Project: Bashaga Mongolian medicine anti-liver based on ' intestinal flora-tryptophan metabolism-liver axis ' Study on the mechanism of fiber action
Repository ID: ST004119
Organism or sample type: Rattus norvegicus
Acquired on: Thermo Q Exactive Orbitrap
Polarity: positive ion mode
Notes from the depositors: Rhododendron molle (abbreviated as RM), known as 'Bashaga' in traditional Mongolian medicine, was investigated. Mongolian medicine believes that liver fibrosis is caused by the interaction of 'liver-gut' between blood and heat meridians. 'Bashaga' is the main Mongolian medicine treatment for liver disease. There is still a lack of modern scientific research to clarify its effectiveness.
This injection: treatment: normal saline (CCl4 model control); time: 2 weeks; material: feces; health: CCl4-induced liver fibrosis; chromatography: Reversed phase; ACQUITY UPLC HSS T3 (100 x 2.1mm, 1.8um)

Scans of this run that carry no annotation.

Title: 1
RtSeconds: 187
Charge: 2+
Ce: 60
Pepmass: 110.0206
mz_values: [55.935, 72.938, 87.005, 87.506, 90.948, 96.010, 97.010, 98.513, 113.964, 115.964, 131.975]
intensity_values: [4, 32, 99, 7, 17, 25, 5, 6, 100, 5, 38]

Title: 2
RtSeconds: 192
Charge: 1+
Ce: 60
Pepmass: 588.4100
mz_values: [147.099, 313.148, 363.852, 588.409]
intensity_values: [1, 1, 1, 100]

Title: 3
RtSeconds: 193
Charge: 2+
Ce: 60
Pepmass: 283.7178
mz_values: [55.055, 69.071, 79.055, 84.081, 96.081, 113.108, 114.092, 115.095, 209.165, 322.249]
intensity_values: [4, 17, 13, 7, 19, 6, 100, 5, 5, 5]

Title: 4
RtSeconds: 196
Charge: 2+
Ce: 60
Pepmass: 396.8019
mz_values: [69.071, 79.055, 96.081, 113.108, 114.092, 115.095, 209.165]
intensity_values: [20, 13, 25, 8, 100, 6, 7]

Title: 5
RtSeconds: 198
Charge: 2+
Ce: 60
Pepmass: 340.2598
mz_values: [69.071, 79.055, 96.081, 113.108, 114.092, 115.095]
intensity_values: [17, 11, 22, 7, 100, 5]

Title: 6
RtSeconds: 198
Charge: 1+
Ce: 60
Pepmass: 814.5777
mz_values: [75.028, 188.872, 366.035, 814.576]
intensity_values: [2, 2, 3, 100]

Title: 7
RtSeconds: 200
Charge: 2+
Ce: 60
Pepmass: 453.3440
mz_values: [69.071, 79.055, 96.081, 113.108, 114.092, 115.095, 209.165, 228.160]
intensity_values: [17, 11, 25, 9, 100, 4, 11, 5]

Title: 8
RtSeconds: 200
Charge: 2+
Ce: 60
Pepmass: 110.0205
mz_values: [72.938, 87.005, 87.506, 90.948, 96.010, 98.513, 113.964, 131.974]
intensity_values: [22, 100, 5, 11, 23, 8, 85, 34]

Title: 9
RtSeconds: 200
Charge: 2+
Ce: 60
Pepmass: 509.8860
mz_values: [79.055, 96.081, 113.108, 114.092, 209.165, 226.192, 228.160, 322.250, 341.243, 565.445, 678.529]
intensity_values: [16, 26, 8, 100, 11, 5, 8, 6, 5, 5, 4]

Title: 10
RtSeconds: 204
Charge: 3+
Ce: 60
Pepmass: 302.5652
mz_values: [67.055, 69.071, 79.055, 81.071, 84.081, 91.055, 93.071, 95.049, 96.081, 114.092, 115.095, 120.081, 121.065, 121.089, 123.044, 124.076, 138.092, 180.102]
intensity_values: [5, 13, 18, 9, 4, 9, 5, 7, 20, 100, 7, 20, 6, 13, 4, 14, 8, 55]

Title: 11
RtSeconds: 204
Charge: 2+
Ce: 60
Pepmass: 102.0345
mz_values: [56.966, 58.066, 58.505, 60.045, 61.041, 67.511, 74.061, 74.097, 76.516, 79.019, 88.024]
intensity_values: [100, 29, 4, 11, 31, 23, 5, 6, 21, 21, 24]

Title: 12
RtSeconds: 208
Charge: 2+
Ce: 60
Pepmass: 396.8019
mz_values: [67.055, 69.071, 70.066, 72.082, 79.055, 81.071, 91.055, 93.071, 96.081, 113.108, 114.092, 115.095, 209.165]
intensity_values: [8, 16, 11, 11, 14, 6, 6, 4, 21, 6, 100, 4, 8]

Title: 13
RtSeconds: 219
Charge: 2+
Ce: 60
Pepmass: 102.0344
mz_values: [56.966, 58.066, 60.045, 61.041, 61.049, 67.511, 74.061, 74.097, 76.516, 79.019, 88.024]
intensity_values: [100, 30, 16, 32, 4, 22, 5, 5, 18, 15, 21]

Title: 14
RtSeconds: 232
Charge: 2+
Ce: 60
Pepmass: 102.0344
mz_values: [56.966, 58.066, 60.045, 61.041, 67.511, 74.061, 74.097, 76.516, 79.019, 88.024]
intensity_values: [100, 42, 28, 52, 19, 8, 6, 16, 15, 21]

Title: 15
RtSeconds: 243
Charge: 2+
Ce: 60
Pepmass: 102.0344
mz_values: [56.966, 58.066, 60.045, 61.040, 61.049, 67.511, 74.061, 74.097, 76.516, 79.019, 88.024]
intensity_values: [100, 56, 39, 61, 10, 20, 8, 5, 21, 17, 13]

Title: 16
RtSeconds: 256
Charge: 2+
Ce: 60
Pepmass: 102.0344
mz_values: [56.966, 58.066, 58.505, 60.045, 61.040, 61.049, 67.511, 74.061, 74.097, 76.516, 79.019, 88.024]
intensity_values: [100, 55, 8, 47, 73, 10, 25, 10, 9, 22, 19, 23]

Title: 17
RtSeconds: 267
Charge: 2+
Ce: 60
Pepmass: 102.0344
mz_values: [56.050, 56.966, 58.066, 60.045, 61.041, 61.049, 67.511, 74.061, 74.097, 76.516, 79.019, 88.024]
intensity_values: [6, 100, 60, 41, 73, 10, 20, 9, 9, 18, 21, 19]

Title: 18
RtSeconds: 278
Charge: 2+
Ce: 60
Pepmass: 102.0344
mz_values: [56.050, 56.966, 58.066, 60.045, 61.041, 61.049, 67.511, 74.061, 74.097, 76.516, 79.019, 88.024]
intensity_values: [5, 100, 56, 37, 56, 11, 23, 6, 10, 19, 15, 22]

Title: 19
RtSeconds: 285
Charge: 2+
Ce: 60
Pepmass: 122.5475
mz_values: [56.966, 58.505, 67.511, 70.013, 76.516, 79.019, 79.055, 88.024, 90.526, 95.050, 99.532, 107.073]
intensity_values: [100, 7, 24, 5, 20, 56, 4, 53, 7, 6, 7, 7]

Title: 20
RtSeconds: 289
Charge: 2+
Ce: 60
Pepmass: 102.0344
mz_values: [56.050, 56.966, 58.066, 58.505, 60.045, 61.040, 61.049, 67.511, 74.061, 74.097, 76.516, 79.019, 85.029, 88.024]
intensity_values: [4, 100, 63, 5, 49, 77, 16, 27, 10, 11, 25, 22, 4, 20]

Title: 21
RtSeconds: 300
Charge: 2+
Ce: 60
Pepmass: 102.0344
mz_values: [56.050, 56.966, 58.066, 60.045, 61.041, 61.049, 67.511, 74.061, 74.097, 76.516, 79.019, 88.024, 92.304]
intensity_values: [6, 100, 69, 48, 68, 12, 26, 9, 12, 18, 16, 22, 5]

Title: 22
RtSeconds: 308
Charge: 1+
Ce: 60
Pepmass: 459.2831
mz_values: [51.032, 53.940, 55.055, 91.055, 108.082, 120.865, 165.158, 389.766, 459.283]
intensity_values: [3, 3, 3, 7, 4, 3, 4, 4, 100]

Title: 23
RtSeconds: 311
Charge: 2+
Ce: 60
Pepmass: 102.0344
mz_values: [56.966, 58.066, 60.045, 61.041, 61.049, 67.511, 74.061, 74.097, 76.516, 79.019, 88.024]
intensity_values: [100, 70, 46, 68, 15, 23, 10, 7, 20, 23, 23]

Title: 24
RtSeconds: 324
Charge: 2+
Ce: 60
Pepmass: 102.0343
mz_values: [56.050, 56.966, 58.066, 60.045, 61.041, 61.049, 67.511, 74.061, 74.097, 76.516, 79.019, 88.024, 92.305]
intensity_values: [6, 100, 73, 57, 87, 19, 31, 9, 12, 20, 18, 21, 5]

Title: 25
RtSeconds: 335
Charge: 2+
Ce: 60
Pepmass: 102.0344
mz_values: [56.050, 56.966, 58.066, 60.045, 61.040, 61.049, 67.511, 72.081, 74.061, 74.097, 76.516, 79.019, 88.024]
intensity_values: [5, 100, 82, 50, 73, 16, 22, 4, 7, 13, 18, 18, 26]

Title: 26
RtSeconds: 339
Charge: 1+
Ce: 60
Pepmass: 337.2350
mz_values: [53.902, 65.039, 67.055, 73.944, 81.071, 91.055, 105.070, 119.085, 277.030, 300.094, 337.234]
intensity_values: [10, 10, 22, 9, 23, 14, 24, 15, 13, 11, 100]

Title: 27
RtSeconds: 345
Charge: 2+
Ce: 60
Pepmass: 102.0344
mz_values: [56.050, 56.966, 58.066, 60.045, 61.041, 61.049, 67.511, 74.061, 74.097, 76.516, 79.019, 84.081, 88.024]
intensity_values: [6, 100, 85, 53, 76, 15, 17, 12, 16, 26, 19, 4, 21]

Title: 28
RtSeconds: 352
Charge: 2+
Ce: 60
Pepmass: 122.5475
mz_values: [56.966, 58.506, 67.511, 70.013, 76.516, 79.019, 88.024, 90.526, 95.050, 97.029, 99.532, 107.073]
intensity_values: [100, 6, 27, 6, 21, 60, 60, 10, 5, 4, 8, 7]

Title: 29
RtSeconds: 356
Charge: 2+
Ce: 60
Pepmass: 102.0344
mz_values: [56.966, 58.066, 60.045, 61.040, 61.049, 67.511, 74.061, 74.097, 76.516, 79.019, 88.024, 92.305]
intensity_values: [100, 96, 56, 66, 17, 32, 12, 15, 19, 19, 26, 9]

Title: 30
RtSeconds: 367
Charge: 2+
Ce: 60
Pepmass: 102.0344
mz_values: [56.966, 58.066, 60.045, 61.040, 61.049, 67.511, 74.097, 76.516, 79.019, 88.024, 92.303]
intensity_values: [100, 92, 48, 64, 14, 12, 15, 18, 17, 20, 5]

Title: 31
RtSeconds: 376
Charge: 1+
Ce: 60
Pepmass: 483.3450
mz_values: [53.270, 54.752, 58.353, 61.793, 67.547, 69.765, 73.288, 76.674, 92.301, 92.307, 227.029, 428.766, 483.345]
intensity_values: [5, 5, 5, 6, 5, 7, 5, 6, 12, 28, 7, 7, 100]

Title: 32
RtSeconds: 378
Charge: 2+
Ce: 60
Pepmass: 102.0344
mz_values: [56.050, 56.966, 58.066, 60.045, 61.040, 61.049, 67.511, 74.061, 74.097, 76.516, 79.019, 88.024]
intensity_values: [8, 100, 94, 62, 76, 20, 26, 13, 18, 18, 20, 21]

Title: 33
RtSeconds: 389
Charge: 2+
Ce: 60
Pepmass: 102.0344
mz_values: [56.966, 58.066, 60.045, 61.041, 61.049, 67.511, 74.061, 74.097, 76.516, 79.019, 88.024]
intensity_values: [89, 100, 61, 73, 20, 25, 8, 20, 21, 16, 22]

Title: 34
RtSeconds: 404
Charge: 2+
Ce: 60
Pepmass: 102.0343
mz_values: [56.966, 58.066, 60.045, 61.041, 61.049, 67.511, 74.061, 74.097, 76.516, 79.019, 88.024, 92.304]
intensity_values: [71, 100, 74, 87, 26, 14, 8, 17, 18, 16, 20, 8]

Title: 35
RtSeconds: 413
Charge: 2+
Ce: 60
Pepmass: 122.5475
mz_values: [56.966, 58.505, 67.511, 70.013, 76.516, 79.019, 79.055, 88.024, 90.527, 95.050, 97.029, 99.532, 107.074]
intensity_values: [100, 8, 26, 6, 18, 55, 5, 58, 9, 5, 4, 8, 8]

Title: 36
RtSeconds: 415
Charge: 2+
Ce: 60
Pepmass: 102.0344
mz_values: [56.050, 56.966, 58.066, 60.045, 61.040, 61.049, 67.511, 74.061, 74.097, 76.516, 79.019, 88.024]
intensity_values: [5, 72, 100, 51, 58, 14, 16, 10, 16, 14, 17, 11]

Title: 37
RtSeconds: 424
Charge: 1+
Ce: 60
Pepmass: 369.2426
mz_values: [67.055, 79.055, 81.071, 91.055, 93.071, 97.065, 106.876, 181.101, 211.866, 231.735, 369.242]
intensity_values: [23, 19, 26, 25, 19, 21, 16, 17, 16, 17, 100]

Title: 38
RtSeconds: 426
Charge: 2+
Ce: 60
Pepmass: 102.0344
mz_values: [56.050, 56.966, 58.066, 60.045, 61.041, 61.049, 67.511, 74.061, 74.097, 76.516, 79.019, 88.024]
intensity_values: [7, 53, 100, 49, 52, 15, 13, 7, 17, 12, 10, 9]

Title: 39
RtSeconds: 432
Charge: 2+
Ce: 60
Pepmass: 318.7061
mz_values: [54.391, 56.966, 71.323, 78.252, 81.070, 84.471, 95.086, 107.086, 119.086, 147.705, 203.107, 309.661, 336.275, 354.254, 400.462, 530.201]
intensity_values: [10, 100, 16, 12, 18, 12, 24, 16, 14, 13, 12, 13, 12, 14, 15, 16]

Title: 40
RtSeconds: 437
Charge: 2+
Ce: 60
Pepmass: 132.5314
mz_values: [59.931, 88.005, 88.507, 89.003, 89.503, 90.001, 97.010, 97.512, 98.008, 98.509, 99.006, 99.513, 100.511, 107.013, 109.516, 112.018, 115.965, 116.974, 117.960, 118.968, 119.958, 135.970, 140.976]
intensity_values: [8, 13, 4, 100, 7, 7, 15, 8, 92, 6, 5, 5, 34, 8, 11, 6, 14, 5, 72, 26, 5, 25, 5]
